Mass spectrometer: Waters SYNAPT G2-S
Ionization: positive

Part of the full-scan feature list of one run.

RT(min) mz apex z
10.50 162.113 3.2e2 -
10.50 174.103 3.0e2 -
10.50 692.830 2.9e2 -
10.50 766.762 2.6e2 -
10.50 506.842 2.4e2 -
10.56 705.510 1.0e3 -
10.56 224.029 6.8e2 -
10.56 259.116 5.6e2 -
10.56 229.107 3.6e2 -
10.56 299.147 3.2e2 -
10.56 533.216 3.1e2 -
10.56 152.063 2.9e2 -
10.56 165.138 2.8e2 -
10.56 770.851 2.7e2 -
10.56 225.110 2.7e2 -
10.56 293.208 1.7e2 -
10.62 409.270 3.0e3 -
10.62 301.075 1.4e3 -
10.62 397.329 1.0e3 -
10.62 149.023 8.2e2 -
10.62 495.306 5.7e2 -
10.62 192.139 3.6e2 -
10.70 331.209 9.6e2 -
10.70 218.920 4.2e2 -
10.70 280.096 4.2e2 -
10.70 259.153 4.2e2 -
10.70 204.123 3.3e2 -
10.70 255.058 3.1e2 -
10.70 698.777 2.9e2 -
10.70 299.181 2.3e2 -
10.76 271.151 8.7e2 -
10.76 352.892 5.1e2 -
10.76 136.087 4.7e2 -
10.76 279.192 4.6e2 -
10.76 293.172 4.4e2 -
10.76 155.154 3.7e2 -
10.76 286.951 3.5e2 -
10.76 489.193 3.0e2 -
10.76 127.086 2.4e2 -
10.84 285.203 6.3e2 -
10.84 221.163 4.9e2 -
10.84 135.092 3.8e2 -
10.84 708.803 3.6e2 -
10.84 284.331 3.3e2 -
10.84 427.206 3.2e2 -
10.84 299.110 3.2e2 -
10.84 134.097 3.1e2 -
10.84 132.987 2.7e2 -
10.84 307.186 2.7e2 -
10.84 557.094 2.4e2 -
10.89 185.115 7.1e2 -
10.89 333.151 4.8e2 -
10.89 125.071 4.5e2 -
10.89 153.103 4.1e2 -
10.89 282.279 3.5e2 -
10.97 750.788 5.0e2 -
10.97 537.357 4.8e2 -
10.97 133.076 2.9e2 -
10.97 199.096 2.8e2 -
11.03 582.400 2.3e3 2
11.03 179.064 1.3e3 -
11.03 150.103 7.5e2 -
11.03 761.566 6.7e2 -
11.03 650.849 6.2e2 -
11.03 245.138 4.9e2 -
11.03 702.861 4.4e2 -
11.03 488.871 4.3e2 -
11.03 190.097 3.6e2 -
11.03 241.177 3.6e2 -
11.03 244.924 3.4e2 -
11.03 122.072 3.0e2 -
11.03 422.881 2.9e2 -
11.03 190.109 2.6e2 -
11.09 457.271 3.6e3 1
11.09 187.094 6.7e2 -
11.09 139.098 5.1e2 -
11.09 787.581 4.9e2 1
11.09 410.851 4.8e2 -
11.09 329.192 4.7e2 -
11.09 227.126 4.4e2 -
11.09 318.124 4.3e2 -
11.09 270.978 4.2e2 -
11.09 776.792 4.2e2 -
11.09 147.092 4.0e2 -
11.09 153.113 3.8e2 -
11.09 577.243 3.5e2 -
11.09 164.108 2.9e2 -
11.09 401.140 2.9e2 -
11.09 329.157 2.7e2 -
11.09 205.108 2.4e2 -
11.17 745.596 5.6e2 -
11.17 107.060 5.0e2 -
11.17 624.846 3.3e2 -
11.17 352.102 2.7e2 -
11.17 849.618 2.7e2 -
11.23 167.080 3.0e2 -
11.23 327.229 2.8e2 -
11.23 313.167 2.8e2 -
11.23 207.125 2.2e2 -
11.23 846.695 2.1e2 -
